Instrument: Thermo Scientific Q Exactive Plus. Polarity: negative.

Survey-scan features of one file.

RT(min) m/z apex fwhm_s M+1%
11.54 497.3122 2.9e5 3 20
11.54 403.2490 1.8e5 3 27
11.54 395.2440 1.1e5 5 25
11.54 615.3386 1.0e5 3 -
11.55 464.3018 9.6e5 4 30
11.55 425.2005 9.3e5 4 23
11.55 298.1450 5.2e5 3 18
11.55 449.2547 1.6e5 4 26
11.55 520.3281 1.3e5 3 31
11.55 514.2595 1.2e5 2 38
11.56 478.3176 2.1e5 2 31
11.56 621.2946 2.0e5 3 39
11.56 448.3071 2.0e5 3 -
11.56 359.1617 1.5e5 2 21
11.56 427.3181 9.3e4 2 -
11.56 537.2142 1.9e5 3 30
11.56 197.8080 1.1e5 22 -
11.56 637.2888 9.3e4 3 35
11.58 459.0936 1.1e6 3 24
11.58 551.3232 9.7e4 3 -
11.58 185.9496 8.8e4 15 -
11.59 503.1197 6.4e5 4 27
11.59 533.1666 5.4e5 3 28
11.59 452.3020 4.3e5 3 23
11.59 287.2230 1.2e5 4 22
11.59 596.1620 9.8e4 3 39
11.59 511.2735 2.3e5 5 27
11.59 495.3331 1.9e5 4 34
11.59 621.2740 1.8e5 3 37
11.59 558.3564 1.5e5 3 -
11.60 366.1745 3.9e5 3 22
11.60 551.3048 2.7e5 4 36
11.60 101.9808 2.6e5 15 -
11.60 510.3437 1.9e5 3 27
11.61 229.1446 5.4e5 4 13
11.61 610.3593 2.9e5 4 34
11.61 549.1253 1.5e5 3 -
11.61 593.1511 1.4e5 7 -
11.63 497.3486 6.2e5 4 32
11.63 577.1927 5.6e5 3 28
11.63 514.2770 1.3e5 8 -
11.63 551.2805 1.3e5 4 -
11.63 543.2556 1.1e5 9 -
11.63 452.2741 1.1e5 7 -
11.64 879.5808 1.1e6 3 61
11.64 427.2159 6.6e5 3 23
11.64 90.7310 4.8e5 2 -
11.64 507.2051 2.4e5 5 25
11.64 915.5447 1.8e5 3 61
11.64 877.5667 1.7e5 4 -
11.64 525.2163 1.4e5 3 -
11.64 843.6479 1.3e5 3 -
11.64 552.2027 1.2e5 4 -
11.64 529.3206 8.8e4 5 -
11.65 116.9285 1.0e6 22 -
11.65 547.1458 7.1e5 4 31
11.65 545.2790 5.5e5 3 29
11.65 492.3329 4.5e5 3 36
11.65 279.1603 3.2e5 3 28
11.65 239.1290 3.1e5 3 -
11.65 515.3041 3.0e5 5 51
11.65 97.4395 3.0e5 3 -
11.65 492.2588 2.9e5 4 32
11.65 667.3633 2.2e5 3 -
11.65 113.3228 2.2e5 3 -
11.65 571.2949 2.1e5 4 28
11.65 101.8213 2.1e5 3 -
11.65 90.6192 1.9e5 3 -
11.65 497.2943 1.7e5 6 -
11.65 93.0636 1.5e5 3 -
11.65 497.3121 1.3e5 6 42
11.65 407.5503 1.3e5 3 -
11.65 813.5760 1.2e5 3 67
11.65 453.6036 1.2e5 3 -
11.65 195.1392 9.2e4 5 -
11.67 624.3388 1.0e6 3 37
11.67 307.1189 7.9e5 3 -
11.67 513.2891 6.9e5 4 28
11.67 621.2187 4.6e5 3 37
11.67 405.2646 4.3e5 4 28
11.67 553.2107 3.8e5 6 31
11.67 875.6758 2.0e5 4 43
11.67 637.1773 1.6e5 3 -
11.67 442.2809 1.0e5 5 -
11.67 401.1278 9.8e4 5 -
11.67 817.4470 8.9e4 6 -
11.68 423.2754 1.0e6 4 30
11.68 515.2287 8.8e5 4 29
11.68 553.3205 6.3e5 4 33
11.68 621.2940 2.5e5 7 38
11.68 413.2006 1.5e5 2 -
11.68 267.0664 1.2e5 2 -
11.68 493.2244 1.1e5 6 -
11.69 465.3219 4.6e5 3 34
11.69 518.3125 4.4e5 3 40
11.69 665.2451 3.6e5 3 38
11.69 414.2321 1.4e5 4 26
11.69 469.2804 1.3e5 3 -
11.71 146.9660 9.3e5 4 -
11.71 591.1722 6.1e5 4 31
